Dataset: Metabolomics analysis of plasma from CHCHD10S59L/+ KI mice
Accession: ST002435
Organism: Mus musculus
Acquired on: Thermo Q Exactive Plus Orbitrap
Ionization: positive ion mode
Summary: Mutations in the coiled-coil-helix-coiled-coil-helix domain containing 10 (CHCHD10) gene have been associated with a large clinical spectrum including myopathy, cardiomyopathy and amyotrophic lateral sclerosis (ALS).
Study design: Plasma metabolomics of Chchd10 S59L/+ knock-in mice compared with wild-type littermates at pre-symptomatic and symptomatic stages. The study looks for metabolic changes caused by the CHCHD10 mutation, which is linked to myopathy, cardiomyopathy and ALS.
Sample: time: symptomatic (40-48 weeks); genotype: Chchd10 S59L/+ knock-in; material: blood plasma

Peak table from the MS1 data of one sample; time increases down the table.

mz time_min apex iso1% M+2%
114.032 6.94 4.1e5 - -
144.066 6.94 1.1e6 - -
88.076 6.94 1.1e6 - -
83.061 6.95 1.2e6 - -
98.985 6.95 4.8e5 - -
125.000 6.95 6.6e5 - -
151.062 6.95 3.1e5 - -
792.593 6.96 1.5e6 47 -
516.250 6.96 4.7e5 - -
842.514 6.96 2.7e5 61 -
478.294 6.96 1.5e6 30 -
151.144 6.96 7.2e5 - -
74.097 6.96 5.6e5 - -
828.554 6.96 5.4e5 46 81
834.545 6.96 4.4e5 55 22
794.571 6.96 3.5e5 - -
804.556 6.97 1.8e6 53 -
531.428 6.97 3.8e5 37 -
83.061 6.99 1.3e6 - -
494.210 6.99 4.3e5 - -
98.985 6.99 6.3e5 - -
792.556 6.99 4.5e5 - -
60.045 6.99 3.5e5 - -
456.254 7.00 3.7e5 24 -
132.102 7.00 2.0e6 - -
454.294 7.00 1.5e6 24 -
492.250 7.00 3.7e5 25 -
826.599 7.00 3.7e5 57 -
125.000 7.01 7.8e5 - -
88.076 7.01 1.4e6 - -
850.575 7.02 1.8e6 57 28
74.061 7.02 3.8e5 - -
74.097 7.03 6.0e5 - -
61.041 7.03 4.5e5 - -
353.094 7.04 3.3e5 - -
106.087 7.04 2.1e6 7 -
88.076 7.04 1.4e6 - -
83.061 7.04 1.3e6 - -
86.061 7.04 6.3e5 - -
237.087 7.04 6.2e5 - -
264.845 7.04 3.5e5 - -
778.542 7.04 3.3e5 49 -
803.636 7.04 3.6e5 30 -
838.576 7.05 7.1e5 46 -
768.557 7.05 3.8e5 49 -
363.205 7.05 3.6e5 - -
742.577 7.05 4.5e5 49 -
834.588 7.06 1.2e6 53 -
88.076 7.06 1.3e6 - -
832.572 7.06 4.2e5 - -
132.066 7.06 2.9e5 - -
798.603 7.07 1.4e6 43 -
83.061 7.07 1.1e6 - -
98.985 7.08 1.1e6 - -
173.092 7.08 5.6e5 - -
61.041 7.08 5.3e5 - -
74.061 7.08 4.2e5 - -
98.985 7.10 1.6e6 - -
798.566 7.10 5.4e5 - -
166.063 7.10 2.9e5 - -
786.023 7.10 3.9e5 42 -
144.066 7.11 1.8e6 - -
112.076 7.11 6.5e5 - -
827.569 7.11 1.3e6 - -
83.061 7.12 1.0e6 - -
771.612 7.12 4.2e5 - -
815.564 7.12 3.0e5 - -
155.107 7.12 2.9e5 - -
820.526 7.13 1.9e6 48 -
770.609 7.13 8.1e5 - -
804.554 7.13 3.0e5 82 -
770.572 7.13 1.9e6 49 -
104.071 7.14 3.5e5 - -
810.545 7.14 1.3e6 47 47
172.134 7.14 5.1e5 - -
381.252 7.14 4.7e5 - -
83.061 7.15 1.5e6 - -
343.296 7.15 1.1e6 29 -
828.613 7.15 3.3e5 - -
240.233 7.15 2.8e5 - -
761.136 7.16 2.6e5 - -
790.049 7.17 2.6e5 - -
83.061 7.18 1.1e6 - -
73.029 7.18 3.1e5 - -
84.282 7.18 3.1e5 - -
147.085 7.19 6.4e5 - -
149.101 7.19 1.2e6 - -
112.076 7.19 6.3e5 - -
759.106 7.19 4.0e5 48 -
58.065 7.19 3.7e5 - -
215.085 7.19 3.3e5 - -
282.280 7.19 3.1e5 - -
160.061 7.19 2.9e5 - -
864.516 7.20 3.7e5 - -
789.547 7.20 3.6e5 73 -
144.102 7.20 2.7e5 - -
160.097 7.21 9.3e5 - -
820.552 7.21 8.0e5 - -
86.061 7.21 6.8e5 - -
856.573 7.21 4.8e5 - -
744.593 7.22 1.8e6 54 -
826.599 7.22 8.8e5 48 -
583.354 7.22 8.4e5 37 -
794.511 7.22 7.4e5 53 -
840.578 7.22 2.8e5 - -
821.555 7.22 5.0e5 - -
842.593 7.22 4.3e5 57 -
784.528 7.22 3.1e5 - -
824.584 7.23 5.9e5 51 -
814.598 7.23 4.0e5 - -
830.593 7.23 3.0e5 - -
785.531 7.23 2.7e5 - -
621.310 7.23 5.5e5 40 -
782.514 7.24 4.4e5 - -
86.061 7.24 5.9e5 - -
72.082 7.24 4.9e5 - -
823.570 7.24 4.1e5 - -
718.577 7.24 2.8e5 - -
770.512 7.25 2.0e6 46 -
854.532 7.25 1.1e6 - -
74.097 7.25 6.7e5 - -
754.539 7.25 3.8e5 - -
274.874 7.25 3.1e5 - -
832.571 7.25 3.1e5 51 -
114.092 7.25 5.3e5 - -
98.985 7.25 4.3e5 - -
363.205 7.26 6.4e5 - -
325.249 7.26 5.1e5 - -
852.515 7.26 3.6e5 - -
334.215 7.26 3.1e5 - -
296.259 7.26 3.0e5 - -
822.567 7.26 8.6e5 - -
86.061 7.26 6.3e5 - -
836.519 7.26 5.3e5 - -
730.541 7.27 1.5e6 47 -
838.534 7.27 1.3e6 59 29
855.536 7.27 5.4e5 40 -
363.205 7.28 4.2e5 - -
86.097 7.28 2.9e5 - -
61.041 7.28 4.8e5 - -
837.522 7.28 2.8e5 - -
400.795 7.29 3.7e5 61 -
797.557 7.29 6.9e5 - -
363.205 7.30 4.9e5 - -
720.593 7.30 7.8e5 50 16
355.203 7.30 2.8e5 29 -
776.579 7.31 1.8e6 41 10
828.542 7.31 1.8e6 50 -
796.554 7.31 1.4e6 - -
812.548 7.31 8.7e5 51 -
802.562 7.31 6.2e5 40 -
786.567 7.31 5.6e5 58 -
720.556 7.32 6.5e5 40 10
72.082 7.32 6.1e5 - -
393.299 7.32 5.3e5 - -
61.041 7.32 4.6e5 - -
104.108 7.32 3.7e5 - -
74.097 7.33 7.1e5 7 -
838.565 7.33 4.3e5 - -
122.925 7.34 7.8e5 - -
391.789 7.34 4.2e5 - -
392.797 7.35 1.1e6 15 -
112.896 7.35 9.5e5 - -
170.118 7.35 5.1e5 18 -
86.097 7.35 2.8e5 - -
812.518 7.36 1.1e6 - -
138.055 7.36 4.7e5 9 -
795.537 7.36 4.6e5 - -
802.527 7.36 4.3e5 41 -
514.305 7.36 3.5e5 29 -
98.985 7.36 3.2e5 - -
476.350 7.36 3.1e5 - -
392.291 7.36 2.7e5 - -
706.541 7.36 1.4e6 48 12
125.000 7.36 2.9e5 - -
806.555 7.37 2.7e5 42 -
794.534 7.38 9.5e5 - -
770.536 7.38 8.5e5 - -
74.097 7.38 6.2e5 - -
386.779 7.39 5.9e5 60 -
324.229 7.39 5.8e5 - -
74.061 7.39 4.0e5 - -
86.061 7.39 6.0e5 - -
830.557 7.40 1.4e6 47 -
771.539 7.40 3.9e5 - -
147.085 7.41 4.2e5 - -
294.155 7.41 3.6e5 18 -
86.909 7.41 3.1e5 - -
114.092 7.41 6.7e5 - -
188.069 7.43 1.5e6 6 8
70.066 7.43 4.0e5 - -
61.041 7.43 4.3e5 - -
810.532 7.44 5.4e5 44 -
757.560 7.44 4.1e5 - -
758.535 7.44 2.7e5 - -
756.556 7.45 7.4e5 - -
813.523 7.45 4.4e5 44 -
86.909 7.45 7.1e5 - -
115.087 7.45 3.1e5 - -
84.912 7.46 1.8e6 - -
